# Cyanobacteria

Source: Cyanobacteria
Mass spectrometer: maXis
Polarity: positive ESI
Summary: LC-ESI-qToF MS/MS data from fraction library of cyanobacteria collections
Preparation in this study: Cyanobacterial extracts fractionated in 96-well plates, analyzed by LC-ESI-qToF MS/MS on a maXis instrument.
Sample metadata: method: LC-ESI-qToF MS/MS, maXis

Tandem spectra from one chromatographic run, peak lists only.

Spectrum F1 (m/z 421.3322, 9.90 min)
#mass;Relative intensity
421.3266;100
419.3032;15
418.3028;5
418.2417;5
401.3527;6
337.2480;6
296.0448;6
279.1907;6
225.1041;6
209.1131;9
207.1338;5
167.0654;5
165.0853;5
132.9538;7

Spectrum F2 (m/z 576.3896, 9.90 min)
#mass;Relative intensity
576.3844;100
574.4034;15
574.3892;23
573.3850;11
565.3804;14
407.2998;8
390.2367;12
389.2281;21
364.2679;9
321.1791;8
279.2329;8
278.1995;9
213.1188;8
163.1169;7

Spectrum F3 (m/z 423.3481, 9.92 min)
#mass;Relative intensity
423.3443;100
421.3278;11
379.3347;3
377.1090;3
352.6736;3
289.9335;3
283.8520;3
279.1919;16
225.1112;7
209.1158;8
195.0996;3
180.1129;7
169.0841;6
167.0689;5

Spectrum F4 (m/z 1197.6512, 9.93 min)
#mass;Relative intensity
1197.6486;100
1153.6509;9
1153.1980;10
1151.1442;9
1065.3424;9
926.2410;9
865.4764;10
784.4408;9
765.3950;11
576.3682;9
362.9287;12
247.0025;11
226.9491;17
205.0426;12

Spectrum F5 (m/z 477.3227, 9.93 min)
#mass;Relative intensity
477.3223;100
475.3265;29
474.3104;37
349.2321;26
294.1272;24
284.3384;18
265.1420;18
243.1358;21
242.2892;18
240.8972;18
228.2658;19
226.9536;41
219.0980;18
99.0846;18

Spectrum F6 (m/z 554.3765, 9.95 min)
#mass;Relative intensity
554.3713;100
551.3983;9
551.3611;10
456.3082;10
429.2216;11
420.8850;12
417.2370;9
403.2383;12
374.2538;10
341.2309;11
340.3583;12
295.1688;10
181.0531;9
122.0694;9

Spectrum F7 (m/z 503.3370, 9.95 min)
#mass;Relative intensity
503.3374;46
501.3422;19
501.2581;16
406.2634;18
405.2606;19
404.2476;32
403.2441;100
346.2180;9
320.8669;9
228.1573;9
219.1773;11
185.0763;8
184.8989;9
184.0407;9

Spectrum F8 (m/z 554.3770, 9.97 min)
#mass;Relative intensity
554.3732;100
552.3737;13
551.8962;15
543.8986;8
455.2991;8
369.2649;11
341.2304;17
340.3586;14
312.3188;11
312.1898;9
307.2057;9
299.1496;12
293.0251;9
274.1378;10

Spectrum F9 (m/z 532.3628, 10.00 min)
#mass;Relative intensity
532.3602;100
530.5251;9
530.3766;9
522.3640;5
521.8864;6
521.3727;7
435.1849;5
411.4000;5
355.2351;5
330.2494;6
329.2456;6
213.1643;6
197.0733;6
173.1502;5

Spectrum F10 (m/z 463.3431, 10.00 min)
#mass;Relative intensity
463.3409;100
461.3205;18
460.3149;16
447.0270;13
445.4252;20
407.3930;19
349.2733;17
270.3160;13
242.2817;45
214.2437;14
184.9819;13
167.0657;14
165.0882;16
155.0744;14

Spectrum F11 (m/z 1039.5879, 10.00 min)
#mass;Relative intensity
1039.5859;100
925.5087;18
597.3282;17
580.3250;13
579.3173;9
484.2428;14
483.2534;10
479.2539;10
465.2603;10
413.2065;8
351.1729;12
237.1058;9
221.1356;8
203.0298;8

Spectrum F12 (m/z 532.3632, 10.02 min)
#mass;Relative intensity
532.3589;100
530.5239;7
530.3909;9
529.8823;9
529.3820;7
465.2212;7
464.3220;7
463.2547;7
346.1998;10
297.3204;7
276.1520;9
232.1249;7
213.1104;7
152.0406;7

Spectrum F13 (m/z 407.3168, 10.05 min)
#mass;Relative intensity
407.3129;100
405.3308;3
404.3468;3
401.3127;3
387.0560;3
386.8524;4
371.4520;4
336.2581;3
335.2501;4
250.2533;3
238.0201;3
189.1655;3
171.1391;3

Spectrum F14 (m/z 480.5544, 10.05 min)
#mass;Relative intensity
480.5497;100
478.5137;5
478.3264;4
477.3210;4
397.3275;4
393.2596;6
310.1886;4
281.1370;5
269.1353;7
265.1828;3
254.2806;4
183.0707;6
167.0643;10
120.0895;4

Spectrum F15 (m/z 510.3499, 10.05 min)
#mass;Relative intensity
510.3436;100
508.5842;88
499.3483;6
492.5431;7
475.4349;8
442.8728;6
407.3278;6
371.8664;6
337.2260;6
312.1160;9
306.9037;9
226.9472;10
206.9418;6
166.0892;6

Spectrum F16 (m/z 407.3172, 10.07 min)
#mass;Relative intensity
407.3153;100
405.3354;1
405.2990;2
404.3256;1
399.3265;1
385.3554;1
339.1960;1
309.2015;1
289.0768;1
236.8338;1
222.7575;1
190.9660;1
127.1191;1
122.0721;1

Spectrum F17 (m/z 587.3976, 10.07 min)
#mass;Relative intensity
587.3914;19
585.3962;3
584.9051;2
490.3242;3
489.3198;9
488.3106;6
487.3034;12
486.3138;3
412.2643;2
404.2491;28
403.2464;100
390.2390;3
389.2276;4
304.1902;4

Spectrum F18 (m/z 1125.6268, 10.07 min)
#mass;Relative intensity
1125.6218;100
798.4321;10
793.4434;8
783.4031;6
779.4160;7
681.3641;6
680.3632;6
679.3555;6
668.2333;6
665.3526;8
579.3122;12
467.5376;8
466.5325;6
226.9520;9

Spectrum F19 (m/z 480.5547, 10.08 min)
#mass;Relative intensity
480.5501;100
478.3193;9
477.3211;13
474.5727;3
463.3065;3
308.1665;3
281.1281;3
267.1582;5
257.3016;4
237.1432;5
213.1095;3
209.1160;3
169.0437;3
167.0690;4

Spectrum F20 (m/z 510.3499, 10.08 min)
#mass;Relative intensity
510.3441;47
508.5816;100
507.3374;8
373.2174;5
358.7775;5
329.2374;5
314.1454;5
309.1980;5
306.9030;5
251.1425;5
226.9507;7
209.1125;6
172.1172;5
102.0908;5

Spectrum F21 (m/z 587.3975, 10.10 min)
#mass;Relative intensity
587.3947;27
489.3176;6
488.3069;4
487.3042;11
405.2518;4
404.2501;30
403.2472;100

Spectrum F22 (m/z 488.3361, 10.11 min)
#mass;Relative intensity
488.3324;100
486.5078;11
486.3285;8
485.3738;15
485.3150;12
479.8418;8
444.3877;7
423.3419;13
363.2091;8
357.2482;7
270.1357;10
236.9132;7
226.9514;7
101.1017;7

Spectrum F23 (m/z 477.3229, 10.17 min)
#mass;Relative intensity
477.3197;100
475.3316;8
475.1052;2
474.7895;1
474.1082;2
444.3010;2
417.2945;3
356.9766;1
293.2088;2
269.0893;2
238.9112;1
208.1430;1
171.0626;4
153.0527;2

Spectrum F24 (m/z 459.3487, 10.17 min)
#mass;Relative intensity
459.3433;100
457.3239;11
392.4049;4
376.2535;4
375.2481;4
327.8005;5
238.1523;5
226.9577;4
226.1591;5
208.1459;4
203.8950;5
182.1257;4
165.0953;5
123.0406;4

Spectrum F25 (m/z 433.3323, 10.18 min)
#mass;Relative intensity
433.3272;100
430.3515;4
391.2646;7
362.9142;7
334.3153;5
320.8826;6
226.9515;16
222.1898;4
214.1061;6
202.1142;6
185.8865;5
184.8866;6
158.9616;7
139.1400;4

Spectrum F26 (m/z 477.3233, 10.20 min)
#mass;Relative intensity
477.3191;100
475.3335;4
474.8063;3
456.8170;2
424.2551;2
412.1062;2
407.3169;3
366.2080;2
365.2375;2
335.2578;3
319.2525;3
236.1571;2
153.0535;3
144.0855;3

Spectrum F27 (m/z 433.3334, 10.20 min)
#mass;Relative intensity
433.3306;100
431.7822;7
431.3054;7
431.2778;7
431.1909;7
357.8315;7
237.1890;7
237.1430;6
235.1641;8
226.9528;21
224.1020;8
219.2245;7
184.8927;14
158.9637;10

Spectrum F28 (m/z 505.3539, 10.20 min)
#mass;Relative intensity
503.4414;8
503.3292;12
444.3141;22
443.3140;60
404.2501;30
403.2441;100
388.8597;11
323.9568;8
314.2207;9
305.1270;10
273.1569;8
227.1364;8
211.0971;8
171.0768;9

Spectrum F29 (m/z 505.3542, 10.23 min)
#mass;Relative intensity
505.3489;63
503.3467;11
444.3145;12
443.3136;21
406.2642;8
405.2573;17
404.2505;38
403.2476;100
269.1812;9
256.2714;11
242.2022;9
237.1490;9
227.1303;8
184.8895;14

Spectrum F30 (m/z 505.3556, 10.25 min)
#mass;Relative intensity
503.3393;28
444.3230;16
443.3154;26
404.2511;40
403.2457;100
401.2417;15
357.2466;18
337.1900;15
255.2754;14
242.1664;16
219.1186;15
213.1205;15
203.9212;15
201.0776;14

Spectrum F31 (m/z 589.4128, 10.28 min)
#mass;Relative intensity
589.4083;15
587.3893;5
489.3126;4
488.3048;4
487.3038;9
405.2512;4
404.2501;22
403.2473;100
252.8777;3

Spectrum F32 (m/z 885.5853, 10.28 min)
#mass;Relative intensity
885.5880;9
498.3117;4
497.3086;9
496.5735;6
496.3046;31
495.5696;27
495.3014;100
494.5679;65
415.2685;5
414.2695;8
413.2674;35
410.4739;4
362.9249;4
226.9518;3

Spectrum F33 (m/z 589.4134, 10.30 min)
#mass;Relative intensity
589.4062;16
587.3959;2
489.3222;4
488.3076;4
487.3030;10
405.2493;7
404.2477;22
403.2456;100
184.8866;2

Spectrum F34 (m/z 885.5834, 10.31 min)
#mass;Relative intensity
882.5453;5
881.5818;6
496.5714;15
496.3019;19
495.5689;38
495.3028;43
494.5658;100
466.5414;7
423.2961;7
413.2660;20
410.4791;5
302.1372;6
239.0900;5
226.9530;9

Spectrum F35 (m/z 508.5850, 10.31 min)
#mass;Relative intensity
508.5813;100
506.5678;13
506.3435;9
505.3526;8
490.5313;9
414.7850;8
413.2696;7
404.9374;10
403.2423;10
323.2243;8
307.2028;7
294.3179;8
281.1719;12
221.1589;8

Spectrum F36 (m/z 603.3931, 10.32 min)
#mass;Relative intensity
603.3871;26
601.4055;6
505.3124;8
503.2955;11
421.2592;3
419.2179;4
418.2667;3
417.2655;8
406.2601;3
405.2514;4
404.2473;17
403.2464;100
390.2357;4
389.2305;16

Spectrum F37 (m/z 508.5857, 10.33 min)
#mass;Relative intensity
508.5793;100
506.5535;9
505.3539;11
439.1432;7
430.2943;8
379.3380;6
309.1892;6
267.1545;10
256.3128;7
237.1428;13
225.1055;8
180.1143;8
125.0939;7
117.0748;7

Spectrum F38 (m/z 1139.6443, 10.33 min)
#mass;Relative intensity
1139.6365;100
1025.5635;11
812.4482;12
779.4228;12
711.3891;12
697.3753;16
683.3649;14
679.3638;11
526.8349;10
430.9133;14
365.1905;18
320.8617;10
226.9544;21
203.0351;10

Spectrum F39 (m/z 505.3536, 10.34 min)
#mass;Relative intensity
505.3466;100
503.3937;39
503.3311;29
446.3699;25
445.3385;33
443.3127;61
403.2472;52
391.2765;38
342.9151;25
320.8630;35
263.1761;24
242.1579;24
233.0900;24
226.9513;27

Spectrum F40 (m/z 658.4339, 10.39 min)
#mass;Relative intensity
658.4297;100
656.4517;16
656.3339;11
655.4506;10
655.4047;11
624.3312;11
524.8198;14
456.8487;18
447.2619;11
421.3289;17
403.2445;17
274.1411;12
252.8759;12
179.0313;10

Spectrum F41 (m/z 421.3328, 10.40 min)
#mass;Relative intensity
421.3280;100
419.4225;2
419.2880;4
419.0924;2
415.2792;2
308.9067;2
251.1260;2
228.2743;2
216.9185;2
183.0644;2
175.1485;2
170.0231;2
137.0537;2
111.1203;2

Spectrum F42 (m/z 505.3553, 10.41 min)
#mass;Relative intensity
505.3492;100
503.5190;35
503.3775;27
446.3231;29
445.3294;66
403.2440;24
341.2141;21
320.8690;21
285.1101;22
270.9962;24
255.1747;19
199.1906;20
199.0747;20
185.0580;20

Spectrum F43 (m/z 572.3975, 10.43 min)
#mass;Relative intensity
572.3924;100
569.3807;14
512.3687;15
470.3205;8
460.2646;14
442.3253;9
400.2532;20
355.2444;13
341.2328;12
317.1734;8
248.1264;10
202.1226;12
119.0495;9
91.0748;9

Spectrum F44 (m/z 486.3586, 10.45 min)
#mass;Relative intensity
486.3555;100
484.5556;4
484.2881;4
483.5362;9
479.4491;4
411.3162;4
269.1226;5
185.8596;3
183.1029;6
169.0845;8
169.0237;4
158.9622;4
137.0600;8
109.0946;4

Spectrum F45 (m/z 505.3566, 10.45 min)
#mass;Relative intensity
502.3395;66
445.3319;91
375.2169;61
372.1770;58
346.2180;57
340.2886;61
321.8643;100
293.2331;67
269.8771;60
256.1803;60
251.1294;61
189.1711;79
185.8908;80
181.1629;61

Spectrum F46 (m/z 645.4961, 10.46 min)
#mass;Relative intensity
645.4903;100
547.3508;12
444.8658;12
442.8763;13
412.2352;9
403.2469;36
313.1367;9
312.1654;9
301.0864;9
270.0439;11
242.9803;11
226.9501;20
213.1115;17
158.9650;16

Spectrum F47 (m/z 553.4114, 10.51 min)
#mass;Relative intensity
553.4092;25
551.6317;8
551.3751;8
550.6000;8
455.3315;13
454.3195;9
453.3166;15
370.2648;22
369.2609;100
340.3584;17
310.1748;7
270.3136;9
268.3133;8
267.1612;13

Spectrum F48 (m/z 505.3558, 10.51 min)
#mass;Relative intensity
505.3499;100
503.3673;15
503.3084;15
465.3473;16
445.3273;37
362.2989;19
322.1716;17
320.8623;24
305.1859;17
256.3065;26
256.2715;15
252.8799;25
233.0840;15
100.0875;15

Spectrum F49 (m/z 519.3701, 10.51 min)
#mass;Relative intensity
519.3669;31
458.3666;19
452.3844;17
443.3159;18
418.2691;16
417.2593;50
404.2480;40
403.2497;100
337.1787;18
331.1863;18
309.2036;27
290.1704;16
226.9594;20
207.1109;17

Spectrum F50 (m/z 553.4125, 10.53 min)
#mass;Relative intensity
553.4063;21
551.3887;5
550.6294;5
455.3405;7
454.3169;6
453.3207;13
371.2650;6
370.2644;25
369.2608;100
340.3587;8
339.1697;4
312.3290;6
294.1370;3
124.1208;4

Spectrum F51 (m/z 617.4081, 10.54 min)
#mass;Relative intensity
615.4818;17
615.4172;13
615.3818;13
519.3196;13
483.3488;10
461.2345;11
418.2581;13
404.2488;42
403.2458;100
392.9323;14
279.2396;12
185.0276;10
183.0969;10
151.0727;10

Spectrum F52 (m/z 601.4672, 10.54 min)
#mass;Relative intensity
601.4637;25
598.5035;12
475.3397;9
430.9149;12
417.2577;29
404.2503;14
403.2460;100
389.2393;11
375.2397;9
297.1760;10
291.0220;13
264.2018;9
226.9519;14
155.0270;13

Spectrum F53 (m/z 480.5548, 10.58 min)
#mass;Relative intensity
480.5511;100
424.3162;3
409.8785;3
398.2950;7
397.2922;13
395.2795;3
381.3369;3
335.2581;3
284.3278;3
283.3253;3
268.3001;3
256.2983;4
254.3029;4
130.9624;3

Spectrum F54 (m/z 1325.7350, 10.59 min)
#mass;Relative intensity
1325.7219;100
1312.5693;7
1249.7615;5
1209.2640;5
1206.7598;5
1169.2566;5
1126.5928;5
897.4399;6
679.3623;7
552.2883;5
423.1977;5
226.9538;15
166.0841;6
158.9646;12

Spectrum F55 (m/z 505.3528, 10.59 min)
#mass;Relative intensity
505.3512;100
502.3531;34
406.2640;32
404.2407;34
388.8533;49
362.9281;37
346.2142;33
323.3335;36
256.2991;51
255.2051;32
252.8794;60
184.8905;47
125.0583;31
109.1049;34

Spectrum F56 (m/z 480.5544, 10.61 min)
#mass;Relative intensity
480.5505;100
477.3542;3
438.4586;3
411.3104;5
398.2964;3
397.2906;12
395.2718;5
371.1690;3
270.3127;3
256.2966;3
242.2856;3
223.1290;3
209.1169;3
199.0761;3

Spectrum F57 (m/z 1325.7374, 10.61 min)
#mass;Relative intensity
1325.7250;100
1122.3905;8
993.5878;8
907.7986;7
783.4094;12
648.8355;7
634.9233;7
624.8829;7
570.2970;7
540.8615;8
486.3693;7
430.9277;7
377.1208;9
362.9289;22

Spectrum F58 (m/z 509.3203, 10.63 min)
#mass;Relative intensity
509.3172;100
507.5705;9
507.5381;7
507.3688;19
506.6680;6
506.5660;7
506.5332;7
471.0970;6
342.1613;6
309.2127;8
270.3120;8
235.1290;7
227.1248;6
226.9469;7

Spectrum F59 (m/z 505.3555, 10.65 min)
#mass;Relative intensity
505.3513;100
502.8502;21
502.3942;27
487.3466;18
388.8519;24
375.2083;22
325.9167;20
226.9542;19
193.1260;22
184.8876;33
160.9918;19
149.0253;17
135.0532;18
99.0809;20

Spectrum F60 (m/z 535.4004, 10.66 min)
#mass;Relative intensity
535.3968;100
533.8396;15
533.3865;28
532.3693;17
495.2977;12
470.7866;11
407.2565;9
358.4234;9
295.1967;11
287.7924;11
226.9602;11
183.0704;13
179.0026;9
137.0961;10

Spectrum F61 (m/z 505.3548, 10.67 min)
#mass;Relative intensity
503.3975;95
475.8094;64
430.8982;56
398.1820;56
391.2424;58
320.8678;65
317.1122;63
301.1700;62
282.1780;67
256.3006;100
235.1400;67
185.8980;71
163.1122;59
149.0955;65

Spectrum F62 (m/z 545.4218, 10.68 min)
#mass;Relative intensity
545.4219;100
542.3806;8
510.3553;10
387.2643;9
325.2065;9
325.1690;8
322.8797;8
313.1935;9
243.8968;10
239.1396;12
226.9486;10
209.1153;9
171.0665;8
135.0483;8

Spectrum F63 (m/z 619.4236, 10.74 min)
#mass;Relative intensity
619.4284;11
617.4171;7
616.5911;6
616.4474;6
517.3114;15
505.3078;7
437.2054;6
405.2418;9
404.2467;29
403.2436;100
395.2819;9
314.2919;5
289.0685;5
247.0893;9

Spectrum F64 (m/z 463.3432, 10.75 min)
#mass;Relative intensity
461.3501;65
363.2455;52
319.2299;55
279.1555;74
268.3319;73
250.1486;57
243.9453;68
242.2878;100
226.9524;100
201.0484;52
181.0766;55
165.0910;65
158.9608;78
122.0712;55

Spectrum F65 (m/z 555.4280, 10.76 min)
#mass;Relative intensity
555.4224;14
553.3931;3
553.3814;4
455.3350;4
454.3242;4
453.3175;13
386.2298;3
371.2652;3
370.2639;25
369.2613;100
341.3612;2
340.3574;2
287.1487;4
244.1322;4

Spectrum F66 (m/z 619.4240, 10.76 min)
#mass;Relative intensity
619.4212;15
617.5215;6
617.4167;18
616.4375;4
518.3151;6
517.3137;12
502.3509;4
437.2034;4
417.2632;5
405.2469;4
404.2483;21
403.2453;100
341.2271;5
226.9498;5

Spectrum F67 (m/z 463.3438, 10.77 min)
#mass;Relative intensity
463.3380;100
460.3362;15
402.1976;19
386.1904;20
381.8299;15
322.2435;18
321.2428;18
265.1401;24
242.2848;25
226.9522;40
165.0926;15
158.9643;20
151.0943;16
90.9778;15

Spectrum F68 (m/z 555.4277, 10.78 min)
#mass;Relative intensity
553.4067;12
455.3320;3
454.3276;3
453.3182;11
387.2378;2
386.2296;2
371.2645;4
370.2633;15
369.2620;100
340.3536;5
312.3252;4
287.1502;6
244.1310;4
213.1070;3

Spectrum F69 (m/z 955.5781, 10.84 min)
#mass;Relative intensity
955.5703;100
889.9551;4
889.4400;6
780.8125;4
740.3672;4
697.3409;7
529.3856;5
505.3573;6
494.5709;14
484.8339;4
468.5485;4
438.4861;4
167.0656;4
146.1187;4

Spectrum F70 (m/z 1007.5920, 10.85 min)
#mass;Relative intensity
1007.5883;32
1003.5938;10
943.6123;11
942.5981;14
941.6058;39
940.5931;100
939.5986;87
767.3289;10
702.8475;12
495.5665;14
494.5609;12
336.9196;14
293.1721;9
226.9502;26

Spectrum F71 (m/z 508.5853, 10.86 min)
#mass;Relative intensity
508.5815;100
506.5565;5
505.3519;8
487.7777;3
487.2740;2
442.8792;2
441.3010;4
414.7784;2
377.2368;2
284.2883;3
267.1535;4
259.1796;3
252.8804;2
237.1556;2

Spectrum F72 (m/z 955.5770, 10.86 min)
#mass;Relative intensity
955.5731;100
951.5934;11
719.8677;12
697.3458;15
634.8884;12
505.1317;11
495.5742;13
494.5622;21
467.5418;15
439.5005;11
438.5087;13
226.9536;28
184.8899;11
169.0525;14

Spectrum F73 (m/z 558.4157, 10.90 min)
#mass;Relative intensity
556.6074;12
556.4462;20
388.2432;15
386.2319;25
370.2666;12
369.2656;49
340.3499;13
333.2508;12
330.1666;30
287.1502;82
286.1442;27
245.1293;16
244.1310;100
199.1040;12

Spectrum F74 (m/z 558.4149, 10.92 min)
#mass;Relative intensity
555.5861;12
388.2466;14
387.2361;17
386.2302;69
369.2557;21
340.3598;21
330.1657;23
288.1505;19
287.1481;74
286.1418;26
245.1312;18
244.1320;100
226.9482;10
191.0918;11

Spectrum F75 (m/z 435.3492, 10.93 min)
#mass;Relative intensity
435.3461;100
435.2195;1

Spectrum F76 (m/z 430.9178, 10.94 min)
#mass;Relative intensity
413.3569;8
388.3213;8
362.9333;8
318.2958;9
301.3104;8
300.2969;9
256.2805;8
227.9624;8
226.9921;10
226.9518;100
158.9658;12
155.1779;8
142.1731;9
115.0745;8

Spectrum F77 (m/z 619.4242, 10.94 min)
#mass;Relative intensity
619.4242;37
617.4393;5
616.4581;7
519.3210;7
518.3105;7
517.3120;10
433.3147;7
433.1884;7
404.2468;26
403.2440;100
369.2589;6
353.9819;5
285.1351;7
197.1899;6

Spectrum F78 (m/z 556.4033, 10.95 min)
#mass;Relative intensity
554.5815;20
388.2448;22
387.2387;18
386.2273;53
369.2605;28
340.3542;19
330.1670;43
312.3223;16
288.1508;20
287.1478;49
286.1420;27
245.1326;24
244.1301;100
211.0966;16

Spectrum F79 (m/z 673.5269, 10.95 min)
#mass;Relative intensity
673.5193;100
671.5068;8
531.3618;7
475.3214;7
462.3383;7
443.2209;8
435.3452;7
421.2529;11
389.2302;8
369.2693;7
265.1305;7
213.1119;14
208.1056;7
127.0155;6

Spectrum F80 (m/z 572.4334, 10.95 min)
#mass;Relative intensity
572.4282;59
569.3717;11
470.3155;18
459.3207;8
453.3683;8
432.9192;10
385.2485;8
384.2881;8
370.2638;26
369.2585;100
286.1664;8
245.1378;8
219.1680;8
190.0395;7

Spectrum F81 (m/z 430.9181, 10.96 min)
#mass;Relative intensity
429.3163;5
428.3918;4
428.3022;4
413.3578;6
387.3230;6
320.8733;8
317.3025;5
299.2953;4
294.9441;4
227.9597;8
226.9523;100
158.9647;17
115.0725;7
69.9472;4

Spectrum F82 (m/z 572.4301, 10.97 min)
#mass;Relative intensity
572.4276;43
570.5637;7
570.3497;7
470.3162;8
469.3121;11
414.7776;8
393.8763;9
370.2655;18
369.2611;100
362.9325;9
303.1155;8
291.2499;7
277.1076;8
167.0684;10

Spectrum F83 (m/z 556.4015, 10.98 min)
#mass;Relative intensity
554.8732;17
554.5909;25
388.2405;20
386.2304;50
370.2654;19
369.2599;83
340.3596;19
330.1657;38
312.3313;21
288.1503;19
287.1493;62
286.1408;31
244.1310;100
213.1153;20

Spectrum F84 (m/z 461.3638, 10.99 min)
#mass;Relative intensity
461.3609;100
459.4469;4
459.3800;3
459.3376;5
458.2163;3
430.9184;4
401.3970;3
362.2350;3
360.2592;3
263.0515;3
261.2534;3
226.9518;22
158.9630;7
124.0500;3

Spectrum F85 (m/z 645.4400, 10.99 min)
#mass;Relative intensity
643.4655;7
643.4093;7
589.7040;8
589.4526;7
548.4089;7
545.3457;12
543.3191;16
404.2458;21
403.2475;100
389.2284;19
362.9248;7
249.1152;7
211.0943;7
100.0816;7

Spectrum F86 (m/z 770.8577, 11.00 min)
#mass;Relative intensity
769.3258;11
768.4764;11
767.4724;21
702.8753;11
634.8657;18
566.8898;16
513.1970;12
498.9041;27
495.5711;13
430.9122;31
362.9255;16
227.9577;11
226.9515;100
158.9636;31

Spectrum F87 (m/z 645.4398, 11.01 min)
#mass;Relative intensity
645.4344;25
643.4969;6
643.4342;7
642.4285;6
545.3425;8
404.2472;30
403.2459;100
389.2301;23
375.2444;9
364.2724;7
252.8765;7
226.9492;11
158.9605;6
121.0204;6

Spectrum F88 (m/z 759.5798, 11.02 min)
#mass;Relative intensity
759.5751;100
719.9241;11
690.4807;11
648.4630;22
647.4440;13
500.3017;11
479.2962;11
463.0996;12
416.3143;13
404.2477;17
363.1916;11
352.8261;11
341.2309;15
291.1473;11

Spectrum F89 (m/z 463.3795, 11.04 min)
#mass;Relative intensity
463.3771;100
461.3609;18
461.1073;10
460.8082;10
327.8774;15
251.1963;9
251.1615;15
242.2821;12
226.9530;12
222.1254;11
209.1069;9
185.8737;11
183.0489;11
158.9650;14

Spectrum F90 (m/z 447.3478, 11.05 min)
#mass;Relative intensity
447.3447;100
445.4491;13
445.4062;9
445.3631;18
351.2998;8
243.9467;7
242.9250;8
240.9221;8
240.2707;10
227.9594;10
226.9590;9
210.0981;12
180.9866;9
147.1021;7

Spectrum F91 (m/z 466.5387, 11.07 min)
#mass;Relative intensity
466.5347;100
464.5159;20
464.3721;7
463.3755;11
321.2408;4
281.2114;4
267.1612;8
257.9953;4
252.1623;4
226.9482;4
198.9721;4
183.1039;6
181.0888;4
122.0718;4
